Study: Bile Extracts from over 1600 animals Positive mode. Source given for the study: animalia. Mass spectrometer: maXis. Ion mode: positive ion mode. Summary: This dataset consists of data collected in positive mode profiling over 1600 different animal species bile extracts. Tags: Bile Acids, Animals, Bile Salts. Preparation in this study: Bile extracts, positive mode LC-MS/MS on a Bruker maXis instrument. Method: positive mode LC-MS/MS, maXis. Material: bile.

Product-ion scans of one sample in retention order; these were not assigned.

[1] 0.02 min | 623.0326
- MAIN PEAKS, 10-100%: 331.950; 393.970; 413.975; 415.973; 455.985; 475.997; 477.988; 540.005; 541.005; 558.017; 623.032
- OTHER PEAKS, 0-10%: 287.944; 289.939; 290.929; 291.941; 351.959; 416.966; 457.982

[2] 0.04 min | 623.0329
- MAIN PEAKS, 10-100%: 331.954; 393.971; 413.976; 415.971; 455.985; 475.994; 477.988; 540.005; 541.012; 558.016; 623.033
- OTHER PEAKS, 0-10%: 269.936; 289.944; 290.931; 351.961; 353.958; 457.983; 478.984

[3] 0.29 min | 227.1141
- MAIN PEAKS, 10-100%: 110.073; 114.066; 125.002; 137.048; 138.104; 142.087; 156.079; 184.074
- OTHER PEAKS, 0-10%: 98.980; 111.077; 122.071; 164.083; 180.104; 181.104; 182.096; 184.043; 209.130; 210.085

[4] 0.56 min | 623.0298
- MAIN PEAKS, 10-100%: 331.950; 351.960; 393.970; 413.976; 415.971; 455.987; 475.995; 477.991; 540.005; 541.012; 558.019; 623.033
- OTHER PEAKS, 0-10%: 269.940; 287.950; 289.947; 352.954; 457.983; 478.989

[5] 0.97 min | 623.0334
- MAIN PEAKS, 10-100%: 331.950; 393.968; 413.976; 415.972; 455.988; 475.996; 477.988; 540.006; 541.007; 558.015; 623.033
- OTHER PEAKS, 0-10%: 289.940; 290.930; 333.950; 351.958; 373.963; 457.983; 478.986

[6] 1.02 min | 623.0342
- MAIN PEAKS, 10-100%: 331.953; 393.970; 413.974; 415.974; 455.987; 475.993; 477.989; 540.006; 541.012; 558.017; 623.033
- OTHER PEAKS, 0-10%: 269.938; 289.944; 329.957; 351.961; 353.954; 457.979; 478.983

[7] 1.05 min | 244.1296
- MAIN PEAKS, 10-100%: 114.069; 197.106
- OTHER PEAKS, 0-10%: 108.049; 113.067; 115.071; 116.111; 125.078; 144.100; 146.053; 169.084; 172.102; 181.074; 184.092; 185.103; 188.995; 198.113; 222.009; 241.096

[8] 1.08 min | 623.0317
- MAIN PEAKS, 10-100%: 331.953; 351.959; 393.969; 413.976; 415.971; 455.987; 475.995; 477.988; 540.007; 541.010; 558.017; 623.032
- OTHER PEAKS, 0-10%: 125.991; 269.937; 287.945; 289.943; 353.953; 457.986

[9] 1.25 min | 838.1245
- MAIN PEAKS, 10-100%: 144.083; 217.096; 218.093; 622.028; 623.032
- OTHER PEAKS, 0-10%: 145.088; 190.104; 218.030; 219.096; 225.049; 477.991; 539.970; 540.007; 540.995; 621.868; 621.912; 622.937; 624.018

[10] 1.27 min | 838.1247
- MAIN PEAKS, 10-100%: 144.081; 217.100; 218.093; 622.024; 623.032
- OTHER PEAKS, 0-10%: 144.051; 145.080; 219.097; 540.019; 622.940

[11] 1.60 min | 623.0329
- MAIN PEAKS, 10-100%: 351.958; 393.969; 413.979; 415.972; 455.986; 475.993; 477.988; 540.006; 541.011; 558.016; 623.032
- OTHER PEAKS, 0-10%: 125.993; 287.949; 289.946; 291.937; 331.954; 333.950; 457.984

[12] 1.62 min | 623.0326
- MAIN PEAKS, 10-100%: 331.955; 393.970; 413.977; 415.972; 455.988; 475.994; 477.988; 540.007; 541.006; 558.017; 623.031
- OTHER PEAKS, 0-10%: 289.943; 291.940; 351.958; 353.955; 373.965; 457.985; 559.020

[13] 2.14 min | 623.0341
- MAIN PEAKS, 10-100%: 331.955; 351.957; 393.971; 413.978; 415.970; 455.985; 475.993; 477.987; 540.005; 541.007; 558.018; 623.032
- OTHER PEAKS, 0-10%: 287.944; 289.938; 291.937; 333.945; 457.984; 559.020

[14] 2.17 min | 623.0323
- MAIN PEAKS, 10-100%: 331.955; 393.968; 413.975; 415.974; 455.987; 475.993; 477.990; 540.006; 541.007; 558.016; 623.033
- OTHER PEAKS, 0-10%: 289.943; 291.940; 351.960; 353.960; 373.967; 457.983; 478.990

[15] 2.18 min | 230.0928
- MAIN PEAKS, 10-100%: 130.067; 143.065; 157.049; 157.077; 169.062; 184.084; 185.087; 186.107
- OTHER PEAKS, 0-10%: 116.053; 117.061; 131.072; 142.071; 158.069; 159.088; 170.065; 183.079; 187.108; 230.089

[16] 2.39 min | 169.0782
- MAIN PEAKS, 10-100%: 169.078
- OTHER PEAKS, 0-10%: 109.074; 110.039; 115.018; 115.052; 116.044; 129.057; 138.058

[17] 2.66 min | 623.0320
- MAIN PEAKS, 10-100%: 331.955; 393.969; 413.975; 415.973; 455.983; 475.993; 477.987; 540.006; 541.010; 558.019; 623.034
- OTHER PEAKS, 0-10%: 269.940; 289.945; 290.931; 291.938; 351.958; 457.982; 478.988

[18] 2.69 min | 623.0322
- MAIN PEAKS, 10-100%: 331.953; 393.967; 413.977; 415.972; 455.984; 475.995; 477.990; 540.006; 541.009; 558.016; 623.034
- OTHER PEAKS, 0-10%: 289.940; 329.960; 349.962; 351.959; 395.968; 457.985; 478.986

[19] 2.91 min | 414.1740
- MAIN PEAKS, 10-100%: 110.074; 114.067; 255.080; 255.118; 301.118
- OTHER PEAKS, 0-10%: 115.072; 116.073; 156.081; 207.115; 228.113; 248.108; 253.109; 256.094; 259.116; 279.119; 302.133; 377.200; 412.212

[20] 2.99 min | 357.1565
- MAIN PEAKS, 10-100%: 148.078; 218.092; 219.099; 296.136
- OTHER PEAKS, 0-10%: 96.086; 114.070; 129.099; 136.069; 136.086; 146.062; 201.119; 207.064; 225.141; 228.091; 254.117; 299.133; 314.126; 341.106

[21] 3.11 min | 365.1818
- MAIN PEAKS, 10-100%: 110.073; 114.064; 120.083; 159.086; 180.085; 180.114; 181.117; 208.108; 226.119; 227.117
- OTHER PEAKS, 0-10%: 96.085; 181.094; 191.032; 193.097; 213.102; 225.064; 259.129; 328.189

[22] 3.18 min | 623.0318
- MAIN PEAKS, 10-100%: 331.953; 393.969; 413.978; 415.972; 455.989; 475.995; 477.990; 540.005; 541.008; 558.017; 623.032
- OTHER PEAKS, 0-10%: 125.994; 289.942; 349.963; 351.962; 373.966; 457.985; 478.995

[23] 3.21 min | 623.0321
- MAIN PEAKS, 10-100%: 289.942; 331.954; 393.971; 413.977; 415.972; 455.986; 475.994; 477.988; 540.006; 541.006; 558.018; 623.030
- OTHER PEAKS, 0-10%: 287.952; 291.936; 351.960; 353.956; 457.981; 478.987

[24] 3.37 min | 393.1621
- MAIN PEAKS, 10-100%: 120.085; 149.021; 167.069; 195.121; 210.101; 212.095; 213.101; 226.073; 229.159; 240.084; 241.096; 242.101; 243.098; 255.110; 283.109; 284.112; 328.230; 357.182

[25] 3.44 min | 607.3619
- MAIN PEAKS, 10-100%: 126.023; 236.052; 239.180; 251.179; 264.090; 267.177; 319.245; 363.270; 375.263; 441.292; 488.274; 489.296; 500.282; 506.297; 507.290; 518.292; 519.294; 536.307

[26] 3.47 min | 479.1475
- MAIN PEAKS, 10-100%: 202.122; 203.128; 265.150; 281.148
- OTHER PEAKS, 0-10%: 105.076; 130.089; 136.080; 147.044; 147.113; 159.122; 187.007; 197.139; 227.149; 241.090; 255.110; 256.115; 281.119; 283.109

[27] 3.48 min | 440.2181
- MAIN PEAKS, 10-100%: 396.225; 397.232; 440.214
- OTHER PEAKS, 0-10%: 161.092; 169.079; 226.133; 227.105; 242.129; 244.149; 245.149; 254.128; 256.141; 268.141; 352.204; 367.222; 378.196; 381.203; 398.232

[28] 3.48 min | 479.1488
- MAIN PEAKS, 10-100%: 129.101; 130.088; 163.039; 202.123; 225.073; 255.108; 256.118; 265.155; 281.147; 283.111; 359.139
- OTHER PEAKS, 0-10%: 145.080; 147.122; 187.007; 201.125; 241.133; 251.149; 277.103

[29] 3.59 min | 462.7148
- MAIN PEAKS, 10-100%: 110.074; 120.083; 136.076; 166.068; 207.125; 235.078; 235.118; 236.125; 257.134; 283.142; 285.133; 382.182; 418.164
- OTHER PEAKS, 0-10%: 208.128; 225.075; 281.116; 343.140; 419.176

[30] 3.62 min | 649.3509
- MAIN PEAKS, 10-100%: 468.312; 524.342; 649.352
- OTHER PEAKS, 0-10%: 450.251; 466.342; 468.258; 469.319; 470.306; 480.340; 481.315; 481.354; 484.355; 506.329; 525.331; 526.337; 631.331; 632.337; 635.339

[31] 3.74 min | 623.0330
- MAIN PEAKS, 10-100%: 331.951; 351.961; 393.969; 413.979; 415.969; 455.987; 475.995; 477.990; 540.005; 541.009; 558.014; 623.032
- OTHER PEAKS, 0-10%: 287.949; 289.943; 329.955; 457.987; 478.992; 559.025

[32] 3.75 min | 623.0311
- MAIN PEAKS, 10-100%: 331.954; 393.970; 413.977; 415.973; 455.985; 475.993; 477.988; 540.007; 541.008; 558.020; 623.029
- OTHER PEAKS, 0-10%: 287.950; 289.944; 329.958; 333.947; 351.961; 353.956; 457.982

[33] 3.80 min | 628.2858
- MAIN PEAKS, 10-100%: 159.117; 195.118; 223.148; 255.156; 546.353; 546.381; 608.264; 610.289; 625.023; 626.262; 628.284
- OTHER PEAKS, 0-10%: 173.117; 256.128; 333.162; 498.202; 549.359; 604.254; 626.205

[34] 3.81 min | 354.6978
- MAIN PEAKS, 10-100%: 126.023
- OTHER PEAKS, 0-10%: 108.013; 127.025; 128.019; 181.139; 188.145; 189.130; 190.140; 194.143; 203.152; 204.150

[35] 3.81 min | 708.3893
- MAIN PEAKS, 10-100%: 483.353; 495.392; 521.372; 539.383; 628.381; 646.388; 647.395; 664.401; 665.400; 666.402; 708.387
- OTHER PEAKS, 0-10%: 465.342; 477.386; 496.398; 503.362; 540.388; 629.379; 648.387

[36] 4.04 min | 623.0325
- MAIN PEAKS, 10-100%: 331.953; 351.963; 393.971; 413.977; 415.974; 455.986; 475.993; 477.990; 540.006; 541.011; 558.017; 623.032
- OTHER PEAKS, 0-10%: 287.945; 289.941; 329.959; 353.955; 457.984; 478.984

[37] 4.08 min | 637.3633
- MAIN PEAKS, 10-100%: 432.336; 438.310; 450.348; 456.320; 457.327; 458.318; 468.357; 469.357; 476.328; 494.340; 512.346; 513.351; 583.328; 601.341; 602.343; 619.351; 620.356; 637.364

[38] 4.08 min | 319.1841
- MAIN PEAKS, 10-100%: 108.012; 126.024
- OTHER PEAKS, 0-10%: 108.092; 109.105; 119.089; 127.022; 128.017; 129.024; 143.085; 160.128; 174.111; 176.118; 197.149; 228.163; 231.111; 256.029; 300.206; 312.197

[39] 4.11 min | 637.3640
- MAIN PEAKS, 10-100%: 432.336; 438.307; 450.346; 451.360; 456.326; 458.324; 468.287; 468.357; 469.357; 476.327; 493.348; 494.333; 512.338; 601.338; 619.360; 620.349; 635.355; 637.361

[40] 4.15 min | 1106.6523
- MAIN PEAKS, 10-100%: 264.082; 500.290; 502.298; 503.300; 518.299; 519.303; 520.305; 521.309; 522.308; 536.304; 538.319; 539.313; 556.271; 556.330; 572.322
- OTHER PEAKS, 0-10%: 500.265; 537.314; 557.334

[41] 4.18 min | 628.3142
- MAIN PEAKS, 10-100%: 126.025; 236.063; 285.017; 307.162; 321.174; 375.230; 403.263; 481.305; 492.325; 518.280; 556.238; 574.285; 592.299; 608.231; 610.277; 612.284; 623.994; 625.054

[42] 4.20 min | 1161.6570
- MAIN PEAKS, 10-100%: 502.298; 518.293; 520.307; 521.311; 536.302; 537.307; 538.316; 539.321; 554.313; 555.316; 556.328; 557.332; 570.311; 572.323; 573.330; 574.338; 575.338; 590.336

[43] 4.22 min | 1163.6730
- MAIN PEAKS, 10-100%: 502.298; 503.300; 520.308; 521.311; 536.303; 537.308; 538.318; 539.322; 554.313; 556.328; 557.332; 572.324; 574.339; 575.342; 590.334
- OTHER PEAKS, 0-10%: 522.311; 555.319; 573.328

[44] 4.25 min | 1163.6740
- MAIN PEAKS, 10-100%: 502.298; 520.308; 521.312; 536.302; 537.310; 538.317; 539.322; 554.311; 556.329; 557.334; 572.324; 574.339; 575.344; 596.321
- OTHER PEAKS, 0-10%: 503.297; 522.311; 573.328; 590.338

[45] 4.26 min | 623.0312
- MAIN PEAKS, 10-100%: 393.971; 413.977; 415.974; 455.987; 475.993; 477.988; 540.006; 541.006; 558.018; 623.031
- OTHER PEAKS, 0-10%: 269.936; 287.950; 289.943; 331.955; 351.959; 457.987; 478.983; 559.020

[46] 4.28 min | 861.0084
- MAIN PEAKS, 10-100%: 502.297; 520.307; 521.311; 522.310; 538.318; 539.321; 556.329; 557.333; 574.339; 575.342
- OTHER PEAKS, 0-10%: 253.195; 264.089; 503.302; 536.303; 540.320; 558.331; 572.325; 576.343

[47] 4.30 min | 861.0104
- MAIN PEAKS, 10-100%: 502.297; 520.308; 521.311; 522.310; 538.318; 539.322; 556.329; 557.332; 574.339
- OTHER PEAKS, 0-10%: 253.195; 264.089; 377.281; 503.302; 523.309; 540.322; 558.331; 575.342; 576.344

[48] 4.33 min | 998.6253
- MAIN PEAKS, 10-100%: 502.298; 503.302; 520.308; 521.312; 522.310; 538.318; 539.324; 556.329; 557.332; 574.340
- OTHER PEAKS, 0-10%: 126.023; 236.060; 253.194; 264.090; 377.285; 540.320; 558.330; 575.341

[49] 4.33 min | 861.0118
- MAIN PEAKS, 10-100%: 502.297; 520.308; 521.311; 538.318; 539.322; 556.328; 557.332; 574.340
- OTHER PEAKS, 0-10%: 253.195; 264.091; 377.283; 503.300; 522.310; 523.311; 540.322; 558.332; 575.344; 576.342

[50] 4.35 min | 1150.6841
- MAIN PEAKS, 10-100%: 502.298; 520.308; 521.311; 522.310; 538.318; 539.322; 556.329; 557.332; 574.340; 575.343
- OTHER PEAKS, 0-10%: 253.194; 264.090; 503.300; 540.320; 558.330; 576.342; 1147.681; 1148.683

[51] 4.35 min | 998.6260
- MAIN PEAKS, 10-100%: 502.298; 503.301; 520.309; 521.311; 538.320; 539.320; 556.332
- OTHER PEAKS, 0-10%: 126.023; 236.058; 253.196; 264.088; 377.282; 504.296; 522.314; 540.317; 557.331; 574.336; 575.347

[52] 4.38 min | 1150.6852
- MAIN PEAKS, 10-100%: 502.298; 520.308; 521.311; 522.310; 538.319; 539.322; 556.329; 557.333; 574.339; 575.344
- OTHER PEAKS, 0-10%: 253.195; 264.089; 503.301; 540.321; 558.332; 576.343; 1147.680; 1148.683

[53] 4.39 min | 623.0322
- MAIN PEAKS, 10-100%: 331.956; 393.970; 413.976; 415.974; 455.986; 475.992; 477.989; 540.006; 541.010; 558.015; 623.033
- OTHER PEAKS, 0-10%: 269.938; 289.945; 329.959; 351.961; 353.955; 457.990; 559.022

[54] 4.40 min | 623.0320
- MAIN PEAKS, 10-100%: 331.953; 393.971; 413.978; 415.974; 455.988; 475.993; 477.989; 540.005; 541.010; 558.017; 623.031
- OTHER PEAKS, 0-10%: 269.936; 287.945; 289.945; 351.960; 353.955; 373.969; 457.983

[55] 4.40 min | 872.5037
- MAIN PEAKS, 10-100%: 502.296; 520.308; 521.312; 538.318; 539.321; 556.331; 574.340; 578.310; 596.322; 597.325; 598.326
- OTHER PEAKS, 0-10%: 253.197; 503.307; 522.308; 557.332; 560.300; 575.343; 579.312

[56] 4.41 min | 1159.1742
- MAIN PEAKS, 10-100%: 520.307; 521.312; 538.318; 539.321; 556.329; 557.334; 574.340; 575.343; 596.323; 597.324; 598.324; 1147.670
- OTHER PEAKS, 0-10%: 502.299; 522.303; 558.333; 576.342; 591.360; 1148.686

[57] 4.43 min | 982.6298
- MAIN PEAKS, 10-100%: 502.297; 520.307; 521.310; 538.318; 539.324; 556.330
- OTHER PEAKS, 0-10%: 126.024; 236.057; 253.195; 264.087; 321.259; 377.286; 503.301; 504.301; 522.308; 540.324; 557.331; 574.338

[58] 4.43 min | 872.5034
- MAIN PEAKS, 10-100%: 502.299; 520.308; 521.312; 538.320; 556.329; 557.333; 574.339; 578.314; 596.322; 597.326; 598.326
- OTHER PEAKS, 0-10%: 253.193; 264.089; 503.301; 522.307; 539.322; 560.299; 579.308

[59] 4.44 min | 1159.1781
- MAIN PEAKS, 10-100%: 520.305; 521.312; 538.319; 539.325; 556.328; 557.336; 558.326; 574.343; 575.345; 596.323; 597.326; 598.326; 1147.681; 1148.686
- OTHER PEAKS, 0-10%: 502.301; 522.316; 576.348; 1149.681

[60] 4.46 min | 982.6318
- MAIN PEAKS, 10-100%: 502.299; 520.307; 521.312; 538.318; 539.323; 556.329
- OTHER PEAKS, 0-10%: 236.059; 253.197; 264.091; 321.256; 377.284; 395.295; 503.303; 504.290; 522.317; 557.339; 574.338; 575.345

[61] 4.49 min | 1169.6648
- MAIN PEAKS, 10-100%: 520.310; 521.313; 538.321; 556.329; 574.339; 578.312; 596.323; 597.327; 598.325
- OTHER PEAKS, 0-10%: 502.303; 522.319; 539.326; 557.329; 558.330; 560.304; 575.342; 576.341; 579.317

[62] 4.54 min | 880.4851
- MAIN PEAKS, 10-100%: 502.300; 520.307; 521.309; 538.315; 539.323; 556.334; 557.341; 560.302; 574.343; 578.304; 596.323; 597.325; 598.323; 612.290; 618.315
- OTHER PEAKS, 0-10%: 522.301; 579.315; 613.295

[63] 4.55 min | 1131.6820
- MAIN PEAKS, 10-100%: 502.298; 520.309; 521.309; 522.319; 538.318; 556.327; 557.330; 574.343; 596.328
- OTHER PEAKS, 0-10%: 253.195; 503.301; 518.296; 520.208; 538.239; 539.311; 540.329; 558.341; 575.343

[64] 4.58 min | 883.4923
- MAIN PEAKS, 10-100%: 520.307; 521.306; 538.302; 538.326; 539.330; 556.331; 560.296; 574.326; 578.312; 596.323; 597.325; 598.318; 612.291; 618.310
- OTHER PEAKS, 0-10%: 502.298; 522.295; 540.310; 579.316

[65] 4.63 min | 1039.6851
- MAIN PEAKS, 10-100%: 502.300; 520.309; 521.313; 538.322; 539.321; 556.330; 557.332; 574.335
- OTHER PEAKS, 0-10%: 377.281; 412.322; 488.333; 503.306; 504.290; 518.294; 522.313; 536.299; 558.325; 575.333

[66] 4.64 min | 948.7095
- MAIN PEAKS, 10-100%: 253.196; 394.308; 395.310; 412.319; 413.322; 429.293; 430.330; 431.335; 448.339; 449.345; 466.350; 467.352
- OTHER PEAKS, 0-10%: 156.103; 377.286; 411.287; 432.333; 487.305; 488.333

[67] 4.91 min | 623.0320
- MAIN PEAKS, 10-100%: 331.953; 351.961; 393.971; 413.976; 415.970; 455.986; 475.995; 477.988; 540.005; 541.012; 558.020; 623.031
- OTHER PEAKS, 0-10%: 289.944; 329.957; 373.965; 395.967; 457.984; 478.987

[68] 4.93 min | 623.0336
- MAIN PEAKS, 10-100%: 331.954; 393.971; 413.974; 415.971; 455.987; 475.993; 477.988; 540.005; 558.017; 623.029
- OTHER PEAKS, 0-10%: 289.943; 351.959; 353.956; 373.961; 395.963; 457.982; 478.989; 541.010

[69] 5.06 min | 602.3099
- MAIN PEAKS, 10-100%: 169.990; 602.307
- OTHER PEAKS, 0-10%: 112.093; 135.131; 184.065; 197.094; 217.014; 226.010; 239.061; 263.237; 270.133; 341.267; 532.322; 579.322; 596.320; 598.306; 600.274; 600.307

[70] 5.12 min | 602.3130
- MAIN PEAKS, 10-100%: 226.014; 268.264; 600.299; 602.309
- OTHER PEAKS, 0-10%: 140.032; 149.996; 161.137; 169.991; 250.250; 268.225; 281.225; 291.005; 308.259; 364.315; 382.279; 536.298; 594.292; 596.294

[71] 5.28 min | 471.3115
- MAIN PEAKS, 10-100%: 125.002; 184.072; 471.309
- OTHER PEAKS, 0-10%: 136.089; 173.092; 184.028; 185.072; 299.141; 453.327; 468.257

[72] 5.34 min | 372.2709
- MAIN PEAKS, 10-100%: 116.074; 144.065; 276.251; 322.233; 322.270; 323.271; 335.279; 352.268
- OTHER PEAKS, 0-10%: 107.085; 180.183; 206.085; 233.134; 272.240; 289.272; 306.273; 334.278; 353.280; 354.296

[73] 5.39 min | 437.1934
- MAIN PEAKS, 10-100%: 437.189
- OTHER PEAKS, 0-10%: 135.119; 145.064; 158.094; 161.107; 175.108; 175.123; 176.133; 184.073; 219.119; 251.147; 303.129; 306.135; 308.140; 315.234; 333.287; 378.310; 435.258

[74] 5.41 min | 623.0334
- MAIN PEAKS, 10-100%: 331.955; 393.973; 413.974; 415.970; 455.989; 475.994; 477.989; 540.008; 541.010; 558.014; 623.035
- OTHER PEAKS, 0-10%: 274.936; 289.946; 291.934; 351.962; 373.965; 457.990; 478.991
